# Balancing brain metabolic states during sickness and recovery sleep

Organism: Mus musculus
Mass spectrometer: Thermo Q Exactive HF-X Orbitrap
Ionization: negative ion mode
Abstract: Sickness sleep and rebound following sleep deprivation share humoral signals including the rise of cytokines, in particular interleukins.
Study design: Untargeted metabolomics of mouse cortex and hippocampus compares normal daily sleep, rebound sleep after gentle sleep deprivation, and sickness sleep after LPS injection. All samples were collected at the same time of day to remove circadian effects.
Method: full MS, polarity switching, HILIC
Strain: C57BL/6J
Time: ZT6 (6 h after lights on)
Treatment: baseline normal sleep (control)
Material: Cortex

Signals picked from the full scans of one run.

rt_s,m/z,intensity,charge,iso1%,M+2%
478,363.0225,4.1e5,-,-,-
478,381.0843,3.4e5,-,-,-
479,102.0559,7.5e5,-,-,-
479,94.9795,6.4e5,-,-,-
479,94.9900,5.1e5,-,-,-
479,376.1358,3.6e5,-,-,-
480,173.0929,1.4e6,1,6,-
481,226.9962,1.9e6,-,-,-
481,116.9284,1.2e6,-,-,-
481,172.9577,1.2e6,-,-,-
481,194.9056,8.7e5,-,-,-
481,228.9932,5.9e5,-,-,-
481,107.0362,5.4e5,-,-,-
481,232.9244,3.4e5,-,-,-
483,96.9695,2.1e6,-,-,-
483,174.0168,1.1e6,-,-,-
484,91.0220,4.5e6,-,-,-
484,115.0763,4.5e6,-,-,-
484,171.1389,1.3e6,-,-,-
484,348.0867,4.6e5,1,13,-
485,121.0293,3.9e6,-,-,-
485,138.0195,3.5e6,-,-,-
485,219.1752,2.8e6,-,-,-
485,73.0294,1.8e6,-,-,-
485,84.0090,1.3e6,1,4,-
485,166.9934,1.1e6,-,-,-
485,211.0011,3.7e5,-,-,-
486,500.1256,1.1e6,1,17,-
486,617.2047,9.0e5,1,34,7
486,518.1360,5.4e5,1,15,-
486,170.0457,4.5e5,-,-,-
486,519.1862,4.4e5,1,21,-
487,93.0345,3.7e6,-,-,-
487,290.0879,1.5e6,1,12,-
487,156.9459,1.0e6,-,-,-
487,320.0918,5.0e5,1,15,-
488,165.0403,4.7e6,1,5,-
488,143.1075,2.9e6,-,-,-
488,96.9695,2.0e6,-,-,-
489,401.0569,9.7e5,1,13,-
489,347.1028,3.9e5,-,-,-
490,111.0086,2.5e6,-,-,-
490,99.0086,1.0e6,-,-,-
490,130.0224,6.6e5,1,15,-
490,333.0495,6.1e5,1,9,-
492,85.0294,1.1e6,-,-,-
493,93.0345,3.5e6,-,-,-
494,115.0763,4.4e6,-,-,-
494,101.0606,4.0e6,-,-,-
494,143.1076,3.0e6,-,-,-
494,111.0086,2.5e6,1,6,-
494,73.0294,1.8e6,-,-,-
494,166.9935,1.2e6,-,-,-
494,190.0356,9.5e5,-,-,-
494,78.9590,5.3e5,-,-,-
494,83.0138,4.6e5,-,-,-
494,383.1141,4.4e5,-,-,-
494,102.0195,4.0e5,-,-,-
495,129.0919,2.3e6,-,-,-
495,148.0331,4.5e5,-,-,-
496,121.0294,4.1e6,-,-,-
496,174.9566,3.7e6,-,-,-
496,115.0035,3.5e6,-,-,-
496,87.0450,3.2e6,-,-,-
496,209.0301,2.3e6,-,-,-
496,112.9879,9.8e5,-,-,-
496,76.9699,8.1e5,-,-,-
497,157.1232,3.9e6,-,-,-
497,175.0048,1.3e6,-,-,-
497,234.9232,6.5e5,-,-,-
497,356.9756,5.3e5,-,-,-
497,372.0308,4.3e5,-,-,-
498,365.0358,8.8e5,1,15,-
498,386.1124,6.3e5,-,-,-
498,288.1199,4.5e5,-,-,-
499,373.0385,2.1e6,1,26,54
499,135.0297,1.7e6,-,-,-
499,156.9459,1.4e6,-,-,-
499,175.0121,6.3e5,-,-,-
499,201.0210,4.2e5,-,-,-
499,572.0798,3.5e5,-,-,-
501,175.0199,3.3e6,1,7,-
501,421.0792,1.5e6,1,15,-
501,350.0488,1.4e6,-,-,-
501,175.0174,1.1e6,1,20,-
501,350.9306,1.0e6,-,-,-
501,348.9327,9.9e5,-,-,-
501,393.0480,8.8e5,1,17,-
501,172.9008,7.6e5,-,-,-
501,234.9913,5.4e5,-,-,-
501,278.9982,4.2e5,-,-,-
501,420.0829,3.6e5,-,-,-
502,87.0450,3.0e6,-,-,-
502,358.0461,2.8e6,1,13,58
502,253.0019,1.4e6,-,-,-
502,386.0655,7.6e5,1,13,-
502,322.0210,6.3e5,-,-,-
502,437.0195,5.9e5,-,-,-
502,423.0949,4.8e5,-,-,-
502,175.7007,4.3e5,-,-,-
502,174.3523,4.3e5,-,-,-
502,389.0126,3.4e5,-,-,-
503,71.0137,6.5e5,-,-,-
503,257.0066,4.6e5,-,-,-
503,321.0132,4.2e5,-,-,-
504,126.0029,3.5e6,1,11,-
504,271.0037,1.7e6,-,-,-
504,89.0243,1.3e6,-,-,-
504,335.0949,1.3e6,1,11,-
504,79.9572,1.3e6,-,-,-
504,134.0470,4.9e5,-,-,-
504,171.1025,3.4e5,-,-,-
505,101.0606,4.3e6,-,-,-
505,175.0428,3.3e6,-,-,-
505,129.0919,2.6e6,-,-,-
505,123.0613,1.4e6,-,-,-
505,113.0242,8.6e5,-,-,-
505,239.1147,3.9e5,-,-,-
506,93.0344,3.3e6,-,-,-
506,123.9956,1.9e6,-,-,-
506,126.0112,1.5e6,-,-,-
506,175.0316,7.7e5,-,-,-
506,403.5552,4.2e5,-,-,-
507,115.0762,4.4e6,-,-,-
507,171.0062,2.8e6,-,-,-
507,124.0041,2.5e6,-,-,-
507,177.0309,4.9e5,-,-,-
507,299.0532,4.8e5,-,-,-
507,254.6976,4.3e5,-,-,-
508,124.0180,3.4e6,-,-,-
508,123.9958,3.2e6,-,-,-
508,78.9589,9.3e5,-,-,-
509,189.0879,3.9e5,-,-,-
512,749.0810,1.5e6,-,-,-
512,254.0337,5.6e5,-,-,-
512,248.9889,4.3e5,-,-,-
512,876.0915,3.6e5,-,-,-
513,91.0219,4.7e6,-,-,-
513,106.0409,2.5e6,-,-,-
513,624.0661,2.2e6,1,13,23
513,78.9589,1.8e6,1,12,12
513,81.9530,1.3e6,-,-,-
513,106.9806,1.1e6,-,-,-
513,250.0208,9.7e5,-,-,-
513,874.0961,8.9e5,-,-,-
513,145.0510,6.7e5,-,-,-
513,751.0765,3.7e5,-,-,-
514,111.9470,2.9e6,-,-,-
514,87.0450,2.5e6,-,-,-
514,123.6059,9.2e5,-,-,-
514,124.4103,9.1e5,-,-,-
514,374.0361,8.9e5,-,-,-
514,128.0070,3.4e5,-,-,-
515,121.0293,3.9e6,-,-,-
515,125.0042,3.7e6,-,-,-
515,226.0484,3.3e6,-,-,-
515,506.1243,1.9e6,1,18,-
515,631.1397,1.3e6,-,-,-
515,181.0269,1.1e6,-,-,-
515,80.9650,5.5e5,-,-,-
515,756.1537,4.5e5,-,-,-
515,316.0339,3.8e5,-,-,-
516,130.0619,1.7e6,-,-,-
516,152.9956,1.2e6,-,-,-
516,250.0212,8.7e5,-,-,-
516,230.0194,6.0e5,-,-,-
516,231.0983,5.0e5,-,-,-
516,167.0112,3.6e5,-,-,-
518,121.0294,4.0e6,-,-,-
518,78.9589,2.4e6,-,-,-
518,242.0797,8.9e5,-,-,-
520,157.1231,4.0e6,-,-,-
520,87.0450,3.0e6,-,-,-
520,304.0705,8.6e5,-,-,-
520,505.1059,4.5e5,-,-,-
521,112.0514,3.0e6,-,-,-
521,80.9746,9.7e5,-,-,-
521,88.0329,5.9e5,-,-,-
522,471.0701,4.0e6,1,16,5
522,387.1647,3.4e6,1,11,-
522,93.0345,3.2e6,-,-,-
522,195.0508,2.6e6,1,8,-
522,85.0294,6.9e5,-,-,-
522,179.0559,5.7e5,-,-,-
522,255.0766,4.8e5,-,-,-
523,131.0589,1.4e6,-,-,-
523,386.1459,5.0e5,-,-,-
524,138.0195,3.4e6,-,-,-
524,78.9589,1.5e6,-,-,-
524,202.0719,1.5e6,-,-,-
524,125.0176,1.1e6,-,-,-
524,92.0474,8.3e5,-,-,-
524,228.0811,3.5e5,-,-,-
524,523.2703,3.4e5,-,-,-
525,310.1253,9.0e5,-,-,-
526,110.9851,3.5e6,-,-,-
526,392.2009,3.2e6,1,15,-
526,86.5148,2.9e6,-,-,-
526,86.5157,2.3e6,-,-,-
526,477.1250,1.7e6,1,17,-
526,608.1950,1.5e6,-,-,-
526,283.1135,6.8e5,-,-,-
526,654.3401,5.1e5,-,-,-
526,739.2647,4.7e5,-,-,-
527,693.1193,3.9e6,1,20,-
527,93.0344,3.4e6,-,-,-
527,96.0202,8.8e5,-,-,-
527,331.5550,6.8e5,-,-,-
527,341.1496,6.2e5,-,-,-
527,105.0555,5.1e5,-,-,-
527,86.7657,3.4e5,-,-,-
528,115.0763,4.6e6,-,-,-
528,130.0743,1.6e6,-,-,-
528,664.1184,6.0e5,1,50,-
528,249.0548,5.9e5,-,-,-
528,130.0524,5.0e5,-,-,-
528,116.9284,4.6e5,-,-,-
530,87.0087,2.0e6,-,-,-
530,88.0421,1.1e6,-,-,-
530,145.0613,7.6e5,-,-,-
530,88.0474,5.4e5,-,-,-
530,253.1305,5.2e5,-,-,-
530,242.0547,4.2e5,-,-,-
531,272.0887,2.2e6,-,-,-
531,73.0294,1.8e6,-,-,-
531,88.0471,1.1e6,-,-,-
531,458.0484,4.6e5,-,-,-
532,78.9590,4.5e6,-,-,-
532,161.0454,3.7e6,-,-,-
532,143.1076,3.0e6,-,-,-
532,153.0359,9.3e5,-,-,-
533,653.1399,3.2e6,1,23,-
533,793.1720,4.8e5,-,-,-
534,91.0220,4.6e6,-,-,-
534,101.0606,3.9e6,-,-,-
534,93.0345,3.5e6,-,-,-
534,431.0908,1.1e6,-,-,-
534,418.0688,9.3e5,-,-,-
534,143.0459,6.6e5,-,-,-
535,87.0450,3.1e6,-,-,-
535,76.5199,3.0e6,-,-,-
535,306.1168,1.3e6,-,-,-
535,306.0600,6.9e5,-,-,-
535,306.0959,5.2e5,-,-,-
535,306.0540,4.6e5,-,-,-
535,99.0450,4.3e5,-,-,-
536,121.0294,4.1e6,-,-,-
536,153.5324,1.9e6,2,13,-
536,143.0461,9.8e5,-,-,-
536,145.0497,7.6e5,-,-,-
536,262.0864,3.6e5,-,-,-
537,613.1603,4.6e6,1,22,9
537,76.5201,3.8e6,-,-,-
537,219.1752,3.4e6,-,-,-
537,76.5207,3.4e6,-,-,-
537,307.0744,3.3e6,-,-,-
537,288.0658,2.2e6,1,13,-
537,188.0562,2.1e6,-,-,-
537,254.0781,1.9e6,1,10,-
537,969.1866,1.1e6,1,27,-
537,160.0072,8.9e5,-,-,-
537,388.0582,7.1e5,-,-,-
537,177.0338,7.1e5,-,-,-
537,304.5228,5.5e5,-,-,-
537,307.6418,4.7e5,-,-,-
537,197.0566,4.4e5,-,-,-
537,76.7708,4.3e5,-,-,-
537,153.0667,4.0e5,-,-,-
537,207.0145,3.4e5,-,-,-
538,210.0882,1.3e6,-,-,-
538,228.0988,1.2e6,-,-,-
538,135.5406,9.4e5,-,-,-
538,129.5406,8.0e5,-,-,-
538,218.0668,7.2e5,-,-,-
538,286.0599,6.1e5,-,-,-
538,260.0886,5.7e5,-,-,-
538,109.0406,4.2e5,-,-,-
538,179.0461,3.9e5,-,-,-
538,76.7715,3.7e5,-,-,-
538,361.9960,3.7e5,-,-,-
538,482.0402,3.4e5,-,-,-
540,146.0582,2.4e6,-,-,-
540,306.0319,2.1e6,1,11,-
540,227.0437,5.3e5,-,-,-
540,808.1721,4.8e5,-,-,-
540,126.0307,4.3e5,-,-,-
540,167.0436,3.6e5,-,-,-
540,635.1426,3.4e5,-,-,-
541,145.0473,3.0e6,-,-,-
541,146.0582,2.8e6,-,-,-
541,101.0719,1.4e6,-,-,-
541,291.1309,1.2e6,-,-,-
541,125.0354,8.2e5,-,-,-
541,145.0716,6.5e5,-,-,-
541,145.0525,6.2e5,-,-,-
541,145.0702,4.6e5,-,-,-
541,107.0249,4.0e5,-,-,-
542,145.0652,2.9e6,1,16,72
542,145.0756,2.8e6,-,-,-
542,145.0662,1.9e6,-,-,-
542,809.1553,4.3e5,-,-,-
543,328.0581,1.1e6,-,-,-
543,145.0675,5.7e5,-,-,-
543,152.0351,5.7e5,-,-,-
543,174.8986,5.4e5,-,-,-
544,487.1776,1.2e6,1,15,-
544,121.0405,9.8e5,-,-,-
544,144.0666,8.5e5,-,-,-
544,131.0007,5.2e5,-,-,-
544,348.0343,3.9e5,-,-,-
544,103.9987,3.9e5,-,-,-
545,131.0460,2.6e6,-,-,-
545,145.5332,1.2e6,-,-,-
545,146.5608,1.2e6,-,-,-
546,147.0426,3.6e6,-,-,-
546,231.0619,1.7e6,-,-,-
546,365.1350,1.1e6,-,-,-
546,357.1333,6.6e5,-,-,-
546,263.0088,6.1e5,-,-,-
546,466.1230,4.3e5,-,-,-
546,100.0402,3.9e5,-,-,-
546,134.0489,3.8e5,-,-,-
547,174.9564,4.2e6,-,-,-
547,175.0245,3.4e6,1,9,-
547,293.0987,2.1e6,1,11,-
547,315.0808,2.0e6,1,17,-
547,349.0183,1.3e6,-,-,-
547,107.0663,4.6e5,-,-,-
547,139.0228,3.8e5,-,-,-
548,168.0276,8.0e5,-,-,-
548,250.0192,5.7e5,-,-,-
548,172.9007,4.9e5,-,-,-
548,351.0136,4.9e5,-,-,-
548,302.0991,4.6e5,-,-,-
548,245.9709,4.6e5,-,-,-
548,423.0295,3.9e5,-,-,-
548,86.9746,3.9e5,-,-,-
548,103.0529,3.7e5,-,-,-
550,261.0725,1.6e6,-,-,-
550,146.0362,1.1e6,-,-,-
550,98.0246,7.4e5,-,-,-
550,71.0137,5.3e5,-,-,-
550,321.1300,4.2e5,-,-,-
551,121.0293,3.7e6,-,-,-
551,162.9564,3.7e6,-,-,-
551,146.0323,3.1e6,-,-,-
551,329.1116,1.3e6,-,-,-
551,250.0095,8.0e5,-,-,-
551,388.0582,6.2e5,-,-,-
551,128.0476,4.6e5,-,-,-
551,343.0568,3.5e5,-,-,-
552,158.9518,3.4e6,-,-,-
552,132.0300,1.8e6,-,-,-
552,152.0115,1.1e6,-,-,-
552,114.0194,8.9e5,-,-,-
552,411.0936,7.1e5,-,-,-
552,254.6975,6.6e5,-,-,-
552,204.0510,5.6e5,-,-,-
552,236.9291,5.3e5,-,-,-
552,184.9383,4.8e5,-,-,-
552,766.1084,3.5e5,-,-,-
553,264.0404,2.7e6,-,-,-
553,222.9232,2.6e6,-,-,-
553,147.0296,1.8e6,-,-,-
553,204.9126,1.2e6,-,-,-
553,346.0224,7.3e5,-,-,-
553,382.5500,5.8e5,-,-,-
553,292.0623,4.9e5,-,-,-
553,80.9801,3.9e5,-,-,-
553,154.0273,3.7e5,-,-,-
554,174.0584,4.1e6,-,-,-
554,143.1075,3.1e6,-,-,-
554,152.0116,1.8e6,-,-,-
554,244.9384,7.0e5,-,-,-
554,428.0044,6.1e5,-,-,-
555,122.9851,1.8e6,-,-,-
555,95.9617,1.3e6,-,-,-
555,286.8945,6.9e5,-,-,-
555,82.9789,4.2e5,-,-,-
556,174.0520,2.0e6,-,-,-
556,439.0883,1.1e6,-,-,-
556,278.0044,4.3e5,-,-,-
556,256.2360,3.4e5,-,-,-
557,256.0226,4.7e6,1,5,-
557,357.1066,8.4e5,-,-,-
559,174.0276,3.6e6,-,-,-
559,174.0487,3.0e6,-,-,-
559,174.0323,2.8e6,-,-,-
559,180.8996,1.7e6,-,-,-
559,145.0616,1.3e6,-,-,-
559,273.9659,9.5e5,-,-,-
559,397.1141,6.6e5,-,-,-
559,152.9957,5.4e5,-,-,-
560,86.5166,2.5e6,-,-,-
560,173.3738,2.4e6,-,-,-
560,174.7110,2.3e6,-,-,-
560,296.0302,1.0e6,-,-,-
560,76.9699,7.1e5,-,-,-
560,131.0478,5.2e5,-,-,-
560,140.0116,5.1e5,-,-,-
